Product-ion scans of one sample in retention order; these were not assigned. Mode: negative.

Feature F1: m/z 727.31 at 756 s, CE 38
[567.25 10000]
[568.27 7051]
[569.38 1740]
[633.20 5737]
[637.38 365]
[648.33 499]
[649.24 2117]
[667.07 714]
[678.71 310]
[679.77 587]
[680.68 559]
[681.35 1853]
[682.32 784]
[683.37 347]
[696.15 1002]
[697.15 1017]
[704.33 368]
[707.06 525]
[708.15 340]
[709.14 596]
[711.62 424]

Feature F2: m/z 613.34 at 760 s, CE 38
[567.27 10000]

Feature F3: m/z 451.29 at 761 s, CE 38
[405.21 10000]

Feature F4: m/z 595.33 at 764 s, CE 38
[549.22 10000]

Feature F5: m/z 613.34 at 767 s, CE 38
[567.28 10000]

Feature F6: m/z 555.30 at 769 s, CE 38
[509.23 10000]

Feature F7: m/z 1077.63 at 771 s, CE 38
[405.30 300]
[509.22 2976]
[567.23 10000]

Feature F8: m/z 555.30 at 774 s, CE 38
[509.24 10000]

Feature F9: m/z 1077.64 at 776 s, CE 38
[405.23 323]
[509.22 2966]
[567.25 10000]

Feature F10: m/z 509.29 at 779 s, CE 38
[160.89 1041]
[178.95 2117]
[347.13 10000]

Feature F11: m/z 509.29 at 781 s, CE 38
[160.98 1055]
[178.99 1898]
[347.16 10000]

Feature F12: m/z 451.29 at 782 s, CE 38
[405.21 10000]

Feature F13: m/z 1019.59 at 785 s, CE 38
[503.37 328]
[509.31 10000]
[673.39 1700]
[674.46 1163]
[685.18 582]
[686.30 475]
[703.30 1573]
[704.27 1049]
[705.18 308]
[800.97 389]
[843.47 972]
[844.46 876]
[855.46 807]
[856.35 978]
[857.24 356]
[873.44 1920]
[874.47 1488]
[887.54 336]
[903.42 340]
[904.38 510]
[967.31 375]
[970.50 1169]
[971.45 1007]
[988.33 3501]
[989.34 1760]
[990.58 432]
[997.26 956]
[997.86 547]
[1000.30 3076]
[1001.35 3269]
[1002.11 1471]
[1010.71 743]

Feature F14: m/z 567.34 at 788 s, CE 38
[405.19 10000]

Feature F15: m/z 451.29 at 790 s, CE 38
[405.21 10000]

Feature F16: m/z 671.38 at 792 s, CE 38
[547.04 1841]
[564.81 1852]
[567.24 10000]
[568.25 318]
[569.36 400]
[611.09 2472]
[625.16 1296]
[653.22 302]

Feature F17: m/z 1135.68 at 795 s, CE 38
[567.23 10000]

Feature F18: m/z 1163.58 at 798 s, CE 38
[803.29 538]
[821.32 2871]
[822.36 688]
[839.34 1744]
[840.33 484]
[983.38 10000]
[984.36 3076]
[1001.33 5952]
[1002.44 2009]

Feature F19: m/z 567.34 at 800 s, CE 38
[405.21 10000]

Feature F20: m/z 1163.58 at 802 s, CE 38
[803.28 505]
[821.33 2737]
[822.36 740]
[839.34 1830]
[840.36 487]
[983.37 10000]
[984.43 2881]
[1001.37 6196]
[1002.45 2072]

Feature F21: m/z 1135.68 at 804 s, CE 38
[405.24 302]
[567.25 10000]

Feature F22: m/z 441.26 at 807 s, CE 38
[211.38 704]
[243.21 789]
[248.10 1188]
[271.28 754]
[289.08 775]
[301.98 817]
[304.18 1747]
[313.25 775]
[330.91 1315]
[335.25 941]
[337.06 1672]
[343.04 851]
[347.15 3772]
[349.22 1862]
[350.22 906]
[353.21 1326]
[355.11 1202]
[357.06 767]
[367.27 2886]
[369.15 2581]
[373.01 1542]
[377.12 735]
[379.17 6069]
[381.01 2439]
[392.95 2284]
[395.37 1567]
[396.54 3313]
[397.17 9980]
[398.23 2015]
[401.00 1499]
[405.29 5806]
[411.15 1021]
[413.13 6475]
[420.98 5928]
[423.12 10000]
[427.13 790]

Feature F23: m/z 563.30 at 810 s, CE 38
[313.23 309]
[402.87 622]
[443.17 511]
[445.19 379]
[473.09 2825]
[475.21 495]
[484.75 1188]
[502.32 316]
[503.02 1204]
[514.34 860]
[514.95 2578]
[516.24 1117]
[517.18 1562]
[519.09 723]
[532.34 1788]
[533.00 10000]
[545.20 358]

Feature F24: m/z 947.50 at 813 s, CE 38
[587.27 1021]
[605.31 1844]
[623.30 1799]
[767.29 10000]
[785.32 6011]

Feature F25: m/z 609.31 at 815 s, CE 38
[277.21 3281]
[279.18 2527]
[318.64 5059]
[517.37 3333]
[545.31 3137]
[548.97 8994]
[551.69 2424]
[565.23 9517]
[581.53 5107]
[590.97 10000]
[591.63 4221]
[594.16 5596]

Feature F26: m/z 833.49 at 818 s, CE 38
[265.08 10000]

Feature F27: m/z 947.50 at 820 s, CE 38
[587.27 995]
[605.29 1793]
[623.28 1907]
[767.30 10000]
[785.31 6548]

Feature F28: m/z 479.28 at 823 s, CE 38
[405.18 10000]

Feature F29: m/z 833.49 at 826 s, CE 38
[265.10 10000]

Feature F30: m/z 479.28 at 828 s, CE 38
[405.21 10000]

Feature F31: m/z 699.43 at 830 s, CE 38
[265.17 1123]
[266.15 372]
[297.19 591]
[567.28 10000]
[568.12 339]
[569.17 408]
[652.71 789]
[653.33 3193]
[654.96 479]
[678.91 536]
[680.36 517]
[681.31 431]

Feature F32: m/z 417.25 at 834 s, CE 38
[144.94 5161]
[211.13 653]
[243.19 3706]
[313.21 458]
[372.25 459]
[373.21 462]
[387.12 408]
[389.18 10000]
[399.32 538]

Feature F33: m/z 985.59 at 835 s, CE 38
[371.16 459]
[372.16 394]
[415.05 1008]
[416.26 1310]
[417.18 10000]

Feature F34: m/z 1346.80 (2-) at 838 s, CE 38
[1014.38 410]
[1049.89 330]
[1215.54 4170]
[1216.30 10000]

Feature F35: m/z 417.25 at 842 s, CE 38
[144.92 3936]
[211.13 585]
[243.12 3125]
[285.21 393]
[313.30 730]
[371.12 1006]
[372.22 4116]
[373.21 2837]
[387.08 397]
[389.18 10000]
[399.18 1647]

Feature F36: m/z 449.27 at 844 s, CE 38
[161.02 516]
[242.99 9355]
[285.19 1254]
[313.21 912]
[340.96 551]
[347.15 2725]
[354.33 1644]
[355.07 1588]
[361.24 397]
[371.23 353]
[372.53 599]
[373.21 588]
[375.25 6851]
[384.94 1718]
[387.14 10000]
[389.05 684]
[402.51 3076]
[403.24 6782]
[405.31 2209]
[407.09 320]
[409.06 319]
[415.23 2935]
[421.01 2571]
[429.05 1165]
[430.03 420]
[431.17 2456]

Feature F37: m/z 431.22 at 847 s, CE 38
[243.20 2661]
[282.91 10000]
[283.98 710]
[300.99 343]
[302.51 906]
[303.20 304]
[313.18 1757]
[330.31 373]
[331.00 2100]
[340.96 2136]
[343.10 420]
[357.15 416]
[359.17 831]
[371.00 745]
[385.04 886]
[387.09 5254]
[390.95 491]
[398.92 2676]
[403.26 2749]
[411.03 1442]
[413.22 771]
[414.95 3018]

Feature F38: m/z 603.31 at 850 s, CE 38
[567.27 10000]

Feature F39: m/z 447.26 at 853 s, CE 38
[156.94 3540]
[161.05 467]
[175.02 2041]
[211.03 425]
[224.94 6577]
[243.18 2339]
[285.23 962]
[299.19 690]
[313.22 4426]
[323.16 443]
[337.22 482]
[340.94 1965]
[346.87 565]
[357.12 2408]
[359.18 678]
[371.22 548]
[372.90 10000]
[375.34 957]
[383.16 2678]
[385.25 803]
[387.20 2883]
[393.38 422]
[400.33 2341]
[400.99 8799]
[403.14 7915]
[404.05 443]
[406.89 828]
[409.13 543]
[411.22 639]
[418.63 635]
[419.25 4124]
[426.88 3801]
[428.55 2372]
[429.24 4680]
[430.66 819]
[431.37 882]

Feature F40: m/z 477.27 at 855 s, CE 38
[159.00 515]
[285.26 710]
[313.30 821]
[340.47 517]
[341.12 2208]
[353.65 346]
[354.69 2130]
[373.00 485]
[375.21 2559]
[384.95 1207]
[400.46 735]
[401.17 1953]
[402.45 670]
[403.10 3513]
[405.27 673]
[430.71 10000]
[433.21 628]
[449.07 1146]
[459.03 660]
[461.21 1060]

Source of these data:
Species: Homo sapiens
Mass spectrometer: Thermo LTQ XL
Material: LAT1-4F2hc complex purified from HEK cells
Method: reversed phase C18, LC-MS/MS, Thermo LTQ XL
Genotype: wild type
Treatment: delipidation
Run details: chromatography: Reversed phase; Thermo Acclaim PepMap 100 C18 (150 x 0.007 mm, 3um, 100A)
Study: LAT1-4F2hc Lipidomics
